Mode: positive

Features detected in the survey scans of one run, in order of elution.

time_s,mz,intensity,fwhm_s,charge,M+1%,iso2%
110,125.967,2.4e1,19,-,-,-
110,382.837,1.8e1,12,-,-,-
110,161.967,1.6e1,15,-,-,-
110,142.958,1.1e1,11,-,-,-
110,493.973,1.1e1,7,-,-,-
111,188.980,1.3e1,11,-,-,-
111,130.052,1.2e1,11,-,-,-
111,179.073,9.1e0,8,-,-,-
111,118.963,8.1e0,5,-,-,-
112,137.966,2.3e1,5,-,-,-
112,157.971,1.8e1,16,-,-,-
112,156.975,1.3e1,10,-,-,-
112,116.974,1.0e1,10,-,-,-
113,267.891,1.4e1,6,-,-,-
113,155.968,9.1e0,10,-,-,-
114,307.579,2.2e1,8,-,-,-
114,302.852,1.3e1,8,-,-,-
115,124.959,1.1e1,12,-,-,-
115,130.046,7.0e0,9,-,-,-
115,176.969,6.5e0,12,-,-,-
116,133.978,1.8e1,11,-,-,-
116,177.051,8.1e0,7,-,-,-
117,102.503,6.1e0,7,-,-,-
118,185.988,2.0e1,17,-,-,-
118,108.512,9.1e0,10,-,-,-
119,341.812,1.5e1,6,-,-,-
119,299.078,9.1e0,12,-,-,-
119,339.807,8.3e0,10,-,-,-
120,145.049,1.1e1,4,-,-,-
120,112.953,1.1e1,11,-,-,-
120,109.966,9.1e0,28,-,-,-
121,258.875,6.2e0,9,-,-,-
122,146.956,1.1e1,8,-,-,-
122,110.973,8.1e0,15,-,-,-
122,175.114,7.1e0,19,-,-,-
122,293.883,7.1e0,6,-,-,-
122,101.096,5.1e0,12,-,-,-
123,119.954,1.0e1,15,-,-,-
124,380.837,1.7e1,12,-,-,-
124,110.977,1.1e1,13,-,-,-
125,149.951,9.1e0,5,-,-,-
127,100.957,1.6e1,6,-,-,-
127,149.987,4.1e0,7,-,-,-
127,109.512,4.1e0,7,-,-,-
128,493.727,8.1e0,9,-,-,-
128,779.527,6.1e0,9,-,-,-
128,185.919,5.1e0,4,-,-,-
128,438.753,4.1e0,14,-,-,-
129,267.899,1.4e1,13,-,-,-
129,127.966,4.1e0,12,-,-,-
129,347.910,4.1e0,6,-,-,-
130,379.841,2.1e1,13,-,-,-
130,185.982,1.9e1,9,-,-,-
130,384.830,1.5e1,5,-,-,-
131,223.984,1.3e1,16,-,-,-
131,403.737,7.5e0,5,-,-,-
131,102.504,5.1e0,8,-,-,-
132,155.002,1.5e1,23,-,-,-
132,146.950,1.2e1,9,-,-,-
132,102.507,1.0e1,12,-,-,-
132,285.899,4.1e0,7,-,-,-
133,281.050,2.1e1,20,-,-,-
133,302.850,1.4e1,7,-,-,-
133,298.083,1.1e1,4,-,-,-
134,159.965,1.2e1,6,-,-,-
134,124.958,1.1e1,11,-,-,-
134,153.126,1.0e1,17,-,-,-
135,185.986,2.2e1,10,-,-,-
135,383.845,2.0e1,9,-,-,-
135,135.969,1.5e1,14,-,-,-
135,381.842,1.2e1,6,-,-,-
135,223.067,1.1e1,11,-,-,-
135,342.816,1.1e1,6,-,-,-
135,272.862,8.1e0,9,-,-,-
136,128.029,9.1e0,15,-,-,-
137,382.843,2.4e1,31,-,-,-
137,114.969,2.3e1,11,-,-,-
137,116.972,1.4e1,13,-,-,-
138,100.956,1.6e1,7,-,-,-
138,438.753,4.1e0,14,-,-,-
139,101.093,1.0e1,8,-,-,-
139,569.720,5.1e0,10,-,-,-
139,127.965,4.1e0,7,-,-,-
141,135.972,1.6e1,13,-,-,-
141,195.920,1.5e1,9,-,-,-
141,149.946,9.8e0,11,-,-,-
142,297.076,2.5e1,9,-,-,-
142,354.824,5.1e0,8,-,-,-
143,182.958,2.4e1,7,-,-,-
143,149.935,1.3e1,14,-,-,-
143,184.927,1.3e1,13,-,-,-
143,102.505,1.0e1,18,-,-,-
143,102.964,9.1e0,7,-,-,-
143,329.837,7.1e0,6,-,-,-
143,188.983,7.1e0,10,-,-,-
144,223.063,1.8e1,6,-,-,-
144,306.897,1.1e1,7,-,-,-
144,130.045,6.1e0,13,-,-,-
145,112.959,1.8e1,8,-,-,-
145,256.845,7.1e0,7,-,-,-
145,160.988,5.1e0,6,-,-,-
145,100.425,5.1e0,6,-,-,-
146,295.883,7.1e0,14,-,-,-
147,101.008,2.4e1,37,-,-,-
147,250.861,8.1e0,8,-,-,-
147,111.971,6.1e0,12,-,-,-
148,388.832,1.5e1,8,-,-,-
148,144.960,1.4e1,17,-,-,-
148,252.861,8.1e0,7,-,-,-
148,244.889,5.1e0,7,-,-,-
149,223.055,1.6e1,10,-,-,-
149,159.966,1.1e1,6,-,-,-
150,384.829,1.9e1,14,-,-,-
151,300.862,1.5e1,6,-,-,-
151,153.957,1.4e1,29,-,-,-
151,109.969,1.3e1,17,-,-,-
151,127.967,8.1e0,15,-,-,-
151,133.931,5.1e0,10,-,-,-
152,155.002,1.7e1,7,-,-,-
152,127.039,1.0e1,5,-,-,-
152,389.778,4.1e0,6,-,-,-
153,110.977,1.2e1,9,-,-,-
153,377.830,9.2e0,9,-,-,-
153,158.001,9.1e0,31,-,-,-
153,289.831,7.1e0,11,-,-,-
154,400.726,4.1e0,8,-,-,-
155,159.962,1.1e1,9,-,-,-
155,388.914,8.1e0,6,-,-,-
156,178.987,2.1e1,7,-,-,-
156,146.060,1.5e1,6,-,-,-
156,307.070,6.1e0,20,-,-,-
157,112.956,1.7e1,9,-,-,-
157,337.803,7.1e0,8,-,-,-
158,341.812,1.3e1,10,-,-,-
158,155.967,9.9e0,7,-,-,-
158,128.032,9.1e0,12,-,-,-
158,333.814,8.1e0,11,-,-,-
158,243.878,7.1e0,9,-,-,-
159,303.875,1.2e1,8,-,-,-
159,109.966,1.2e1,24,-,-,-
159,223.066,1.1e1,17,-,-,-
159,111.969,4.1e0,13,-,-,-
159,163.930,3.0e0,6,-,-,-
160,441.763,9.1e0,11,-,-,-
160,341.875,5.1e0,12,-,-,-
161,126.969,2.0e1,16,-,-,-
161,391.286,6.1e0,14,-,-,-
164,128.952,2.5e1,47,-,-,-
164,108.960,1.8e1,36,-,-,-
164,221.082,6.1e0,6,-,-,-
165,182.964,2.5e1,16,-,-,-
165,158.004,1.4e1,9,-,-,-
165,201.005,9.3e0,8,-,-,-
165,165.978,7.1e0,13,-,-,-
166,147.953,1.8e1,11,-,-,-
166,161.965,1.1e1,6,-,-,-
166,153.956,1.1e1,9,-,-,-
166,308.890,8.1e0,12,-,-,-
166,199.927,6.1e0,6,-,-,-
167,108.514,1.0e1,14,-,-,-
167,208.941,8.9e0,8,-,-,-
167,146.953,7.1e0,8,-,-,-
168,298.077,1.0e1,13,-,-,-
168,130.048,4.1e0,7,-,-,-
169,185.983,1.5e1,4,-,-,-
169,179.069,6.1e0,12,-,-,-
169,225.068,6.1e0,7,-,-,-
170,119.956,1.8e1,17,-,-,-
170,176.968,1.6e1,8,-,-,-
170,446.758,8.1e0,9,-,-,-
171,178.990,1.8e1,22,-,-,-
171,260.877,1.3e1,12,-,-,-
171,102.506,1.1e1,11,-,-,-
171,243.883,8.1e0,17,-,-,-
171,101.094,7.9e0,8,-,-,-
172,386.838,1.7e1,12,-,-,-
172,145.052,5.8e0,7,-,-,-
173,116.972,1.0e1,5,-,-,-
173,102.968,7.4e0,11,-,-,-
173,128.032,7.1e0,15,-,-,-
173,211.428,7.1e0,10,-,-,-
174,384.836,1.8e1,18,-,-,-
174,385.839,1.7e1,18,-,-,-
174,265.878,1.5e1,10,-,-,-
174,188.973,1.0e1,7,-,-,-
175,112.955,1.6e1,32,-,-,-
175,152.981,4.1e0,8,-,-,-
176,155.971,1.2e1,13,-,-,-
176,184.927,1.0e1,7,-,-,-
176,110.955,6.5e0,14,-,-,-
176,447.770,6.1e0,9,-,-,-
176,100.880,3.0e0,7,-,-,-
178,144.970,1.8e1,7,-,-,-
178,281.052,1.7e1,8,-,-,-
178,381.843,1.4e1,14,-,-,-
178,161.969,1.2e1,13,-,-,-
178,243.883,8.1e0,17,-,-,-
178,342.812,6.1e0,6,-,-,-
178,443.768,6.1e0,9,-,-,-
179,182.963,2.2e1,11,-,-,-
179,380.842,2.2e1,8,-,-,-
179,382.833,2.0e1,10,-,-,-
179,383.839,2.0e1,17,-,-,-
180,159.965,2.3e1,8,-,-,-
180,345.876,6.1e0,8,-,-,-
180,208.939,6.1e0,6,-,-,-
181,118.961,1.7e1,6,-,-,-
181,109.513,7.1e0,13,-,-,-
182,381.836,1.4e1,15,-,-,-
182,146.957,8.8e0,15,-,-,-
183,111.020,2.4e1,11,-,-,-
183,184.921,1.6e1,8,-,-,-
183,281.047,1.4e1,6,-,-,-
183,265.864,6.1e0,6,-,-,-
185,380.834,1.8e1,12,-,-,-
185,187.979,1.5e1,7,-,-,-
186,189.919,6.1e0,6,-,-,-
187,185.985,2.2e1,28,-,-,-
187,187.923,1.4e1,7,-,-,-
187,109.513,7.1e0,13,-,-,-
188,146.062,1.2e1,7,-,-,-
190,126.970,1.2e1,13,-,-,-
190,108.514,9.1e0,12,-,-,-
192,141.996,1.5e1,9,-,-,-
192,102.506,1.3e1,3,-,-,-
192,201.009,8.1e0,12,-,-,-
193,128.950,2.5e1,21,-,-,-
193,119.958,2.1e1,12,-,-,-
193,112.958,2.0e1,48,-,-,-
193,281.055,1.8e1,10,-,-,-
194,108.961,2.5e1,62,-,-,-
194,135.972,1.9e1,10,-,-,-
194,126.965,1.4e1,12,-,-,-
194,183.923,7.1e0,10,-,-,-
194,127.965,6.1e0,17,-,-,-
195,149.932,1.3e1,12,-,-,-
196,101.097,8.1e0,31,-,-,-
196,260.890,7.1e0,7,-,-,-
197,385.836,1.5e1,12,-,-,-
197,108.517,1.0e1,10,-,-,-
197,111.968,5.1e0,10,-,-,-
198,184.925,9.1e0,14,-,-,-
199,147.955,1.2e1,10,-,-,-
200,156.993,1.3e1,8,-,-,-
200,156.965,9.6e0,6,-,-,-
201,158.001,1.4e1,6,-,-,-
201,126.969,1.2e1,5,-,-,-
201,272.865,6.1e0,8,-,-,-
201,109.513,3.0e0,4,-,-,-
202,155.001,1.8e1,13,-,-,-
203,124.956,1.1e1,19,-,-,-
203,127.041,9.3e0,11,-,-,-
203,296.867,6.1e0,9,-,-,-
205,224.059,4.1e0,9,-,-,-
206,147.064,6.1e0,4,-,-,-
207,223.060,1.7e1,14,-,-,-
207,103.961,1.5e1,40,-,-,-
208,243.882,1.1e1,11,-,-,-
209,100.958,2.3e1,20,-,-,-
209,195.992,6.7e0,8,-,-,-
210,102.508,8.7e0,8,-,-,-
211,178.990,2.1e1,15,-,-,-
211,386.837,1.2e1,9,-,-,-
211,161.967,8.3e0,5,-,-,-
211,268.894,8.1e0,7,-,-,-
212,298.851,1.2e1,13,-,-,-
212,149.935,1.0e1,6,-,-,-
212,299.072,9.1e0,9,-,-,-
212,102.008,8.1e0,11,-,-,-
212,133.930,7.1e0,8,-,-,-
213,297.084,2.1e1,11,-,-,-
213,119.957,1.4e1,4,-,-,-
213,118.960,1.3e1,12,-,-,-
213,110.976,1.2e1,7,-,-,-
213,158.005,1.2e1,16,-,-,-
213,401.751,7.1e0,7,-,-,-
214,404.739,6.1e0,6,-,-,-
214,100.362,4.5e0,6,-,-,-
215,112.015,1.9e1,11,-,-,-
215,385.837,1.7e1,9,-,-,-
215,159.968,1.5e1,6,-,-,-
215,163.965,1.0e1,10,-,-,-
216,267.894,1.8e1,17,-,-,-
216,187.926,1.5e1,23,-,-,-
216,147.954,1.2e1,8,-,-,-
216,179.068,9.1e0,10,-,-,-
216,100.084,5.9e0,7,-,-,-
217,301.852,1.1e1,12,-,-,-
217,211.427,1.1e1,10,-,-,-
217,487.759,6.7e0,9,-,-,-
217,133.932,4.4e0,7,-,-,-
218,116.971,1.5e1,6,-,-,-
219,159.963,1.8e1,5,-,-,-
219,302.850,1.5e1,19,-,-,-
219,100.247,3.8e0,6,-,-,-
220,158.000,1.1e1,14,-,-,-
220,165.986,8.1e0,11,-,-,-
221,278.896,8.1e0,11,-,-,-
221,329.825,7.1e0,5,-,-,-
221,208.944,6.1e0,11,-,-,-
222,185.925,1.5e1,16,-,-,-
222,184.928,1.1e1,8,-,-,-
222,110.960,9.1e0,9,-,-,-
222,445.758,6.1e0,7,-,-,-
223,313.900,1.4e1,13,-,-,-
223,336.816,6.1e0,5,-,-,-
224,159.965,1.5e1,28,-,-,-
224,281.054,1.2e1,12,-,-,-
224,171.147,7.1e0,10,-,-,-
224,448.767,6.1e0,5,-,-,-
225,129.053,2.2e1,5,-,-,-
225,144.959,1.6e1,27,-,-,-
225,342.812,7.1e0,9,-,-,-
226,142.962,1.2e1,9,-,-,-
226,146.956,1.1e1,7,-,-,-
228,382.838,1.9e1,18,-,-,-
228,116.967,1.6e1,12,-,-,-
228,155.968,1.2e1,19,-,-,-
229,135.972,1.8e1,13,-,-,-
230,109.512,6.7e0,17,-,-,-
231,385.114,2.5e1,7,-,-,-
231,388.841,1.0e1,4,-,-,-
232,378.836,1.1e1,10,-,-,-
233,102.008,1.0e1,7,-,-,-
234,384.838,1.7e1,8,-,-,-
234,149.935,1.4e1,12,-,-,-
235,100.961,2.1e1,6,-,-,-
235,103.960,1.2e1,28,-,-,-
235,118.962,1.2e1,10,-,-,-
235,124.955,1.1e1,6,-,-,-
236,386.840,1.3e1,15,-,-,-
236,295.887,7.2e0,14,-,-,-
237,185.985,2.0e1,36,-,-,-
237,184.920,1.1e1,9,-,-,-
238,380.835,1.9e1,20,-,-,-
239,102.963,1.2e1,9,-,-,-
240,142.995,2.4e1,10,-,-,-
240,102.507,1.9e1,13,-,-,-
240,281.046,1.6e1,10,-,-,-
241,112.015,1.8e1,10,-,-,-
241,124.960,1.3e1,30,-,-,-
241,128.029,7.1e0,15,-,-,-
241,101.098,7.1e0,8,-,-,-
242,187.922,2.0e1,7,-,-,-
242,117.932,1.4e1,8,-,-,-
242,384.848,1.4e1,8,-,-,-
242,657.109,8.1e0,6,-,-,-
243,178.985,2.2e1,7,-,-,-
243,100.956,1.9e1,5,-,-,-
244,302.850,1.5e1,6,-,-,-
245,236.940,1.6e1,9,-,-,-
245,189.929,1.5e1,11,-,-,-
245,108.514,1.3e1,64,-,-,-
245,185.924,1.1e1,10,-,-,-
245,201.013,6.1e0,11,-,-,-
246,135.970,2.3e1,20,-,-,-
246,391.287,1.3e1,16,-,-,-
247,147.952,1.8e1,12,-,-,-
247,306.882,1.7e1,8,-,-,-
247,243.883,1.7e1,13,-,-,-
247,103.963,1.2e1,17,-,-,-
247,341.885,6.1e0,7,-,-,-
248,153.958,1.4e1,39,-,-,-
248,181.929,1.1e1,21,-,-,-
248,149.930,1.0e1,7,-,-,-
248,110.972,9.8e0,6,-,-,-
249,700.132,2.5e1,6,-,-,-
249,1181.307,1.8e1,6,-,-,-
249,698.625,1.6e1,5,-,-,-
250,281.051,1.7e1,15,-,-,-
251,378.841,7.1e0,5,-,-,-
252,355.117,1.1e1,7,-,-,-
252,298.080,1.0e1,6,-,-,-
252,153.961,1.0e1,4,-,-,-
253,158.001,2.0e1,9,-,-,-
254,144.965,1.7e1,12,-,-,-
256,145.047,1.8e1,7,-,-,-
256,278.896,5.4e0,6,-,-,-
257,128.034,1.0e1,4,-,-,-
257,179.063,9.1e0,8,-,-,-
257,102.090,6.1e0,18,-,-,-
258,114.967,2.5e1,22,-,-,-
258,119.959,2.4e1,29,-,-,-
258,386.836,1.4e1,9,-,-,-
258,100.434,9.8e0,7,-,-,-
259,155.003,2.4e1,14,-,-,-
259,297.080,2.3e1,15,-,-,-
260,178.989,2.0e1,15,-,-,-
260,188.979,1.1e1,7,-,-,-
260,102.949,9.1e0,6,-,-,-
260,101.101,6.1e0,5,-,-,-
261,109.967,1.8e1,55,-,-,-
261,301.852,1.5e1,13,-,-,-
261,149.939,1.5e1,10,-,-,-
262,380.846,1.5e1,12,-,-,-
262,300.865,1.5e1,16,-,-,-
262,110.976,1.3e1,9,-,-,-
262,378.839,1.3e1,5,-,-,-
262,243.886,1.2e1,7,-,-,-
262,146.957,8.1e0,9,-,-,-
